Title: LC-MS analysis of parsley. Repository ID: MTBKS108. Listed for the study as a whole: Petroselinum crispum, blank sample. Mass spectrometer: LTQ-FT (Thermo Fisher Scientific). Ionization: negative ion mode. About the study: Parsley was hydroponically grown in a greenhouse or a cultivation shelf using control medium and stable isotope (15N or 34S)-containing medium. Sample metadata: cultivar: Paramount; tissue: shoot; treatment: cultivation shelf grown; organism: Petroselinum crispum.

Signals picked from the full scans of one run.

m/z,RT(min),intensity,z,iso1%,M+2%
610.1526,66.84,2.0e3,-,-,-
606.1583,67.14,4.8e3,-,-,-
560.7643,67.14,3.7e3,-,-,-
339.1293,68.98,4.9e3,-,-,-
680.1571,69.59,3.1e3,-,-,-
353.1463,70.20,2.4e3,-,-,-
399.1502,70.51,3.1e3,-,-,-
417.2306,70.81,2.9e3,-,-,-
869.3555,71.42,4.0e3,-,-,-
389.2718,71.42,2.7e3,-,-,-
562.0756,74.05,3.6e3,-,-,-
750.2087,74.67,4.8e3,-,-,-
747.0981,74.67,4.5e3,-,-,-
327.2164,74.97,4.2e3,-,-,-
651.1536,74.97,4.1e3,-,-,-
609.1475,74.97,4.1e3,-,-,-
606.1464,74.97,3.1e3,-,-,-
690.9295,75.28,4.8e3,-,-,-
520.3443,75.56,2.8e3,-,-,-
389.2356,76.79,4.0e3,-,-,-
967.4224,77.70,4.6e3,-,-,-
385.1320,77.70,2.7e3,-,-,-
560.3240,78.31,4.6e3,-,-,-
371.2282,78.62,2.7e3,-,-,-
848.5261,79.84,4.8e3,-,-,-
163.0611,80.44,3.1e3,-,-,-
695.4114,80.74,4.3e3,-,-,-
375.2567,81.36,4.6e3,-,-,-
329.2320,81.36,4.0e3,-,-,-
161.0454,81.36,3.1e3,-,-,-
271.2276,81.66,4.5e3,-,-,-
606.1507,81.66,3.1e3,-,-,-
679.4204,81.97,3.3e3,-,-,-
285.2061,82.57,2.6e3,-,-,-
747.0945,82.88,4.3e3,-,-,-
353.1460,82.88,3.0e3,-,-,-
675.7540,84.10,4.2e3,-,-,-
677.0265,84.38,4.6e3,-,-,-
438.2549,84.38,3.0e3,-,-,-
631.4043,84.38,2.5e3,-,-,-
422.2649,84.99,4.8e3,-,-,-
679.4222,84.99,4.0e3,-,-,-
358.2498,84.99,2.0e3,-,-,-
353.2139,85.30,3.0e3,-,-,-
375.2565,85.30,3.0e3,-,-,-
748.6455,85.91,3.8e3,-,-,-
557.1228,85.91,3.5e3,-,-,-
679.1500,86.22,3.1e3,-,-,-
375.2943,86.22,3.0e3,-,-,-
837.4582,86.52,4.4e3,-,-,-
967.4294,86.52,4.3e3,-,-,-
728.4000,86.52,2.7e3,-,-,-
329.2340,86.83,3.0e3,-,-,-
679.4144,87.14,3.2e3,-,-,-
518.8392,87.44,3.2e3,-,-,-
438.2531,87.44,2.7e3,-,-,-
839.4829,87.75,4.9e3,-,-,-
345.1545,87.75,2.5e3,-,-,-
739.5121,88.06,4.3e3,-,-,-
313.2381,88.06,3.7e3,-,-,-
853.4653,88.06,3.5e3,-,-,-
729.4105,88.06,2.4e3,-,-,-
651.1525,88.06,1.6e3,-,-,-
383.1327,89.29,1.7e3,-,-,-
438.2478,89.59,1.7e3,-,-,-
331.2490,90.21,4.6e3,-,-,-
269.0880,90.21,1.9e3,-,-,-
207.0509,90.21,1.7e3,-,-,-
612.6491,90.82,4.9e3,-,-,-
563.8384,90.82,3.6e3,-,-,-
375.2906,90.82,1.8e3,-,-,-
871.5003,91.13,4.8e3,-,-,-
343.2672,91.13,2.3e3,-,-,-
722.4616,91.44,4.4e3,-,-,-
748.6489,91.44,3.4e3,-,-,-
392.2916,91.44,2.8e3,-,-,-
561.1997,91.74,3.5e3,-,-,-
1120.6219,92.36,4.0e3,-,-,-
679.1594,92.36,3.0e3,-,-,-
435.2417,92.36,2.9e3,-,-,-
424.2754,92.67,2.5e3,-,-,-
467.2259,92.67,1.4e3,-,-,-
840.4705,92.97,4.4e3,-,-,-
794.9482,92.97,2.8e3,-,-,-
606.1607,92.97,1.9e3,-,-,-
424.2716,93.28,2.8e3,-,-,-
959.6910,93.59,3.7e3,-,-,-
894.9424,93.59,3.4e3,-,-,-
673.2249,93.59,3.0e3,-,-,-
560.3181,93.89,3.2e3,-,-,-
844.9621,94.20,3.8e3,-,-,-
610.5686,94.51,3.4e3,-,-,-
791.4977,94.51,3.1e3,-,-,-
485.2877,94.51,1.5e3,-,-,-
748.6555,94.81,3.9e3,-,-,-
847.0747,94.81,2.9e3,-,-,-
438.2534,94.81,2.8e3,-,-,-
823.5528,95.12,3.4e3,-,-,-
404.2588,95.43,1.5e3,-,-,-
339.1301,95.73,2.1e3,-,-,-
339.2362,96.04,2.9e3,-,-,-
343.2675,96.35,3.2e3,-,-,-
424.2761,96.35,2.4e3,-,-,-
207.0508,96.35,1.6e3,-,-,-
633.5113,97.27,2.2e3,-,-,-
455.2687,97.27,2.0e3,-,-,-
505.3773,97.27,1.8e3,-,-,-
285.0280,97.58,1.7e3,-,-,-
673.2285,97.89,3.2e3,-,-,-
846.0917,98.50,2.6e3,-,-,-
795.4776,99.43,4.9e3,1,59,-
163.0611,99.43,1.9e3,-,-,-
620.1840,99.73,2.7e3,-,-,-
481.1368,100.65,4.8e3,-,-,-
839.1761,100.65,4.5e3,-,-,-
571.2001,100.65,3.6e3,-,-,-
479.8547,100.96,3.4e3,-,-,-
485.2802,101.26,4.5e3,-,-,-
679.1565,101.56,3.8e3,-,-,-
673.2240,102.48,4.7e3,-,-,-
1122.3674,102.48,4.6e3,-,-,-
599.3315,102.48,2.8e3,-,-,-
563.1408,102.78,4.8e3,-,-,-
643.3241,102.78,3.1e3,-,-,-
528.2902,103.09,4.6e3,-,-,-
540.3232,103.09,2.4e3,-,-,-
191.0562,103.39,3.5e3,-,-,-
613.6960,103.70,3.0e3,-,-,-
463.2735,103.70,2.7e3,-,-,-
959.6931,104.37,4.9e3,-,-,-
483.7258,104.37,4.0e3,-,-,-
